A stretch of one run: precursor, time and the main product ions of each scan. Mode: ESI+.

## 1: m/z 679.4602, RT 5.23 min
strong (>30%): 679.4615
weak (<5%): 677.4046 677.3094 676.4086 561.2693 559.2863 544.3427 511.2660 486.6542 472.2659 471.2380 450.2776 437.2390 411.2058 375.1907 369.1405 358.1479 357.1466 353.1708 336.1673 319.1925 316.2025 265.1665 259.1680 211.1218 168.1123 163.1105 163.0774 161.1303 143.0830 133.0808 118.0942 109.1020 89.0581 88.8915 81.0290

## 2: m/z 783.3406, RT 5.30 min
strong (>30%): 783.3466 723.3233
medium (5-30%): 781.3431 781.0746 780.4166 735.4514 735.3253 727.4122 724.3267 703.4465 700.4536 658.0716 605.2828 591.0217 472.3018 457.3173 416.2390 371.1518 357.1460 335.2271 323.2592 281.1903 276.1585 275.1137 254.1676 224.1433 210.1449 205.1024 199.1398 189.0140 171.1193 167.0848 157.0995 142.9473 141.0696 105.0671

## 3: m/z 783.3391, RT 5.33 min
strong (>30%): 783.3455
medium (5-30%): 781.5331 781.4545 780.4359 779.5077 778.4956 724.3220 723.3138 711.0674 664.3010 663.1454 659.3916 642.3141 603.2724 583.3068 581.2997 562.2769 543.2544 457.5027 435.1803 427.2467 423.2066 323.2547 259.1416 253.1936 223.1276 221.1394 181.1132 171.1196 168.1091 157.0941 155.0822 151.0810 140.0741 133.0824 131.0877

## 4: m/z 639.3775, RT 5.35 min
strong (>30%): 519.2595 399.2086 345.2081 331.1902 327.1966
medium (5-30%): 636.3658 635.3300 615.2996 591.8901 581.2811 580.2987 579.2714 572.2554 559.2869 535.2374 521.2556 520.2599 459.2488 459.2208 417.2220 395.2260 346.2133 332.1948 313.1856 309.1888 295.1717 269.2093 259.1639 234.8427 227.2020 199.1506 177.1115 159.0112 152.1007 141.0728 91.0534

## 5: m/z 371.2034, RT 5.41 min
strong (>30%): 371.2034
medium (5-30%): 347.2014 346.2101 136.1246
weak (<5%): 369.2271 368.8169 339.2375 329.2059 324.3304 291.2165 283.2061 276.8466 248.1726 225.1671 215.0847 214.0656 163.1080 149.1315 139.0696 131.0810 83.0834

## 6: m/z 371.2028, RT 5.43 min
strong (>30%): 371.1981
medium (5-30%): 366.8340 328.1935 313.8118 227.1780 205.1545 181.1225 179.0678 151.0787 145.1010 137.1310 137.0930 135.1166 127.1127 123.0762 119.0962 97.0630
weak (<5%): 239.1627 173.1392 106.0626

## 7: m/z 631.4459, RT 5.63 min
strong (>30%): 199.1685
medium (5-30%): 631.4427 613.4186 200.1718 133.0847 89.0584
weak (<5%): 614.4202 87.0414

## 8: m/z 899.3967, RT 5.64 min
strong (>30%): 899.3934 897.4106
medium (5-30%): 896.3824 895.6114 895.5580 895.3724 878.2827 855.3369 841.3921 840.3844 839.3751 837.3898 822.6169 820.6066 818.4149 806.4873 719.3553 659.3112 658.3308 637.3047 599.3181 540.2620 421.2871 398.2391 382.3323 338.2181 337.2449 337.2083 283.1790 277.1876 273.1817 221.1419 211.1434 201.1339 133.0999 131.0866

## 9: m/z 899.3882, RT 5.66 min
strong (>30%): 899.3977 897.3997
medium (5-30%): 896.4970 895.4383 879.2828 840.3637 839.3635 838.3825 837.3929 820.6064 779.3838 779.3431 677.3676 518.2725 479.2769 458.2423 451.2336 397.3506 385.1812 374.2490 366.2032 337.2276 327.1988 315.1722 279.1711 240.1527 215.1404 206.1155 204.1835 200.1715 197.1310 173.1280 171.1129 167.0854 144.0723 121.0244

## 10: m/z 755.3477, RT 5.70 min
strong (>30%): 755.3533 753.3734 695.3295
medium (5-30%): 753.4623 752.4342 752.3740 752.0274 751.3708 734.7040 697.3436 696.3539 694.3426 693.3389 663.4507 636.3056 635.2930 634.3292 604.8378 575.2968 546.7961 515.2718 513.2745 455.2358 445.3022 395.2173 375.2405 318.2094 313.2155 254.2030 229.1290 221.1417 188.1033 143.0828 133.0856 119.0907 89.0599

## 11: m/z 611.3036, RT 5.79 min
strong (>30%): 611.3080 609.3206
medium (5-30%): 608.8785 608.3138 608.2699 552.2978 551.2857 550.3118 549.3026 491.2589 431.2435 371.2342 255.2076 229.1948 221.1359 177.1108 145.1053
weak (<5%): 591.7169 577.5376 492.2451 489.2845 395.2474 370.2389 343.1780 309.1835 249.2364 245.2143 219.8074 219.1378 207.0503 161.0311 134.0883 133.0988 133.0852 81.0710 80.0518

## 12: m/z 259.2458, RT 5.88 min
strong (>30%): 259.2438 240.2284 230.2480
medium (5-30%): 241.2215 231.2517 230.1966 212.2341 194.0311 182.0422 90.0542
weak (<5%): 198.9357 182.1544 145.0155 97.0961

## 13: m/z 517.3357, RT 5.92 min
strong (>30%): 517.3369
medium (5-30%): 515.3019 507.7639 502.3439 478.7723 477.1972 474.1869 472.1864 469.3034 468.8018 468.2999 455.2569 454.1672 449.1617 443.2605 441.2893 439.0847 411.1214 381.2591 373.1586 323.2134 321.2463 316.1809 262.2293 261.2218 254.2599 250.8020 243.2144 203.1795 175.1451 167.1088 162.9830 135.1160 133.0858 109.0980
weak (<5%): 473.1996

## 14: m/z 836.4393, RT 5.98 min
strong (>30%): 834.4499 781.3525 760.3849 759.3865 541.2977 399.2589 339.2325 279.2149
medium (5-30%): 834.5363 834.5086 800.5191 782.3706 781.4178 779.3888 757.4100 721.3459 701.3415 697.3622 661.3275 601.3029 481.2578 340.2368 337.2486 312.2086 280.2174 227.2036 220.1293 201.1699 200.1719 197.1374 181.0983 167.0869 159.1136 129.0684 121.1066 89.0575

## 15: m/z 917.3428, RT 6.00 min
strong (>30%): 577.1303
medium (5-30%): 914.4446 913.4411 857.4384 797.3583 579.1414 578.1352 385.0945 341.0645 233.1313 193.0452 159.1134 89.0604
weak (<5%): 913.6951 837.5161 798.4332 797.4587 764.4747 735.3095 727.4201 478.3302 476.2222 443.3003 386.0945 379.7632 351.2259 297.2460 263.1833 250.2191 185.1264 177.1097 160.0886 149.0188 135.1181 131.0836 105.0701

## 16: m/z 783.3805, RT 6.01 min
strong (>30%): 783.3848 781.4471 781.3962
medium (5-30%): 781.5621 781.5052 780.5143 780.3765 779.5111 779.4025 724.3629 723.3680 721.8658 721.3743 663.3387 661.3492 604.3134 603.3226 601.3372 599.3010 582.3251 544.2984 543.2900 483.2851 482.2838 481.2918 461.0034 420.2379 341.2457 323.2697 213.1088 171.1385 171.1053 145.0997 133.0937 119.0954 89.0615

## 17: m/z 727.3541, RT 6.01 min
strong (>30%): 727.3488 725.4483 725.3717 724.4557 633.4500 386.1788 385.1796 297.2406 133.0840
medium (5-30%): 725.7498 707.4487 701.4031 693.0994 667.3357 662.9347 637.7827 634.4577 509.2367 485.2907 387.1743 307.1736 303.2190 297.2093 291.2272 283.2583 247.2180 229.1607 229.1418 227.2014 221.1393 213.0594 177.1102 171.1380 155.0935 89.0559 87.0423

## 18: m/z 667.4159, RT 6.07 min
strong (>30%): 667.4119 665.7571 177.1107 133.0842 89.0580
medium (5-30%): 665.4142 664.4455 664.1147 661.3996 660.0967 547.2825 495.2611 452.2234 451.2265 441.2913 407.2041 333.2118 307.2634 291.2290 276.1493 265.1646 254.1360 247.2096 232.1255 221.1329 219.1176 210.1166 193.1132 188.1044 168.1087 166.0897 165.0910 146.0902 144.0754 102.0673 85.0997

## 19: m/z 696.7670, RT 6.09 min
strong (>30%): 696.7675 695.1110 694.7741 637.3192 577.2931 291.2310 247.2068 221.1362 177.1100 133.0843 89.0580 87.0430
medium (5-30%): 693.4599 689.4326 689.1015 638.3210 635.3433 578.2971 539.2857 517.2764 515.2935 451.2370 407.2068 315.2243 265.1691 255.2107 227.1981 218.1228 199.1252 188.0960 173.1342 144.0765 131.0696 127.1449 117.0904 85.0983

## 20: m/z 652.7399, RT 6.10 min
strong (>30%): 652.7348 651.0839 650.7484 221.1361 177.1104 133.0844 89.0578
medium (5-30%): 649.4294 647.0610 646.7291 645.7404 645.4088 645.0760 643.7526 451.2274 333.2156 291.2296 254.1406 247.2052 243.1523 232.1295 210.1157 199.1261 168.1064 166.0892 165.0901 155.0973 146.0922 144.0756 131.0691 127.1491 124.0800 121.0636 117.0893 87.0428 85.0994

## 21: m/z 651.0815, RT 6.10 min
strong (>30%): 651.0818 291.2300 247.2049 177.1105 133.0842 89.0581
medium (5-30%): 649.4355 649.1017 647.3890 647.0532 645.4053 645.0684 495.2589 451.2274 407.2037 355.2311 352.7466 265.1627 254.1394 232.1272 227.1971 221.1389 210.1151 199.1248 188.0998 166.0876 165.0894 155.0978 131.0689 127.1490 124.0799 121.0640 117.0895 102.0648 87.0426 85.0998

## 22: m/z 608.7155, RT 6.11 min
strong (>30%): 608.7097 177.1107 133.0853 89.0583 85.0998
medium (5-30%): 607.0556 606.7250 603.0336 602.6971 601.3815 601.0417 451.2323 407.2038 333.2131 311.2021 291.2323 265.1647 247.2036 232.1295 227.1995 221.1377 210.1185 199.1242 188.1028 175.0949 166.0899 165.0897 155.0978 146.0923 144.0772 131.0686 127.1456 124.0799 121.0642 102.0662 87.0415

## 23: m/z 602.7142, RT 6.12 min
strong (>30%): 221.1355 177.1107 133.0850 121.0631 89.0584
medium (5-30%): 495.2557 451.2303 407.2007 291.2279 265.1600 254.1416 247.2049 243.1494 232.1299 227.1986 210.1180 209.1125 199.1225 190.1218 188.1014 175.0940 168.1065 166.0878 165.0887 155.0979 147.0796 146.0941 144.0774 131.0679 127.1469 124.0798 117.0884 102.0663 87.0420 85.0996 80.0536

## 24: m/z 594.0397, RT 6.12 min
strong (>30%): 221.1378 177.1105 133.0848 89.0581
medium (5-30%): 592.3765 592.0468 588.3597 588.0233 586.7056 586.3711 451.2294 407.2063 355.2307 333.2130 311.1997 291.2291 265.1631 254.1429 247.2048 243.1501 232.1301 227.1996 210.1160 199.1236 188.1018 168.1053 166.0899 165.0875 155.0975 144.0753 127.1470 124.0790 121.0631 102.0649 87.0427 85.0999

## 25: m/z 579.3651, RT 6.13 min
strong (>30%): 221.1366 177.1106 133.0841 89.0585 85.0999
medium (5-30%): 577.3648 573.3475 572.0275 571.7024 451.2295 407.2042 355.2268 311.2014 291.2288 265.1650 254.1417 247.2064 232.1317 227.2006 210.1152 199.1281 188.1042 175.0957 166.0903 165.0886 155.0988 149.0947 147.0807 146.0925 144.0767 127.1468 124.0802 121.0634 117.0899 102.0667 87.0417

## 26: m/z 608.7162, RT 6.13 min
strong (>30%): 247.2026 177.1107 133.0842 89.0583
medium (5-30%): 607.0569 606.7241 603.3622 601.3812 601.0378 495.2561 451.2303 407.2036 291.2281 289.1876 265.1633 243.1526 232.1273 229.1933 227.1982 221.1381 210.1135 199.1239 188.1026 166.0905 165.0894 147.0785 146.0920 144.0752 131.0699 127.1465 124.0797 121.0622 117.0886 102.0662 87.0427 85.0999

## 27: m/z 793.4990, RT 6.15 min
strong (>30%): 791.5015 790.9987 790.5539 227.1994
medium (5-30%): 791.5508 291.2321 265.1651 247.2063 228.2022 221.1382 177.1105 133.0851 89.0585
weak (<5%): 790.0254 789.5249 782.9921 782.4821 774.5325 773.5272 595.3337 451.2303 407.2051 243.1511 229.2080 199.1263 175.0927 165.0891 144.0771 131.0682 124.0786 121.0640 87.0421

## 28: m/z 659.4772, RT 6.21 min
strong (>30%): 227.1996
medium (5-30%): 659.4769 641.4471 228.2034 133.0849 89.0586
weak (<5%): 642.4499 177.1108

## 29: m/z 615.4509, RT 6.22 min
strong (>30%): 227.1998
medium (5-30%): 615.4514 598.4253 597.4211 228.2032 133.0847
weak (<5%): 177.1107 89.0584

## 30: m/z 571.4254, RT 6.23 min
strong (>30%): 227.1996
medium (5-30%): 571.4237 554.3976 553.3940 228.2027
weak (<5%): 177.1110 133.0846 89.0583

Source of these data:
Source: Homo sapiens
Acquired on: maXis impact HD
Preparation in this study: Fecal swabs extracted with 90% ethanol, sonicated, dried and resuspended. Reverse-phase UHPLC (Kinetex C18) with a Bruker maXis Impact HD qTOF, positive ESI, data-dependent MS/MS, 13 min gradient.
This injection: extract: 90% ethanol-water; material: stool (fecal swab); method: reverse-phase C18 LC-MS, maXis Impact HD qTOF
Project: American Gut Phase 1 - Metabolomics
Keywords: human, stool, fecal, metabolome
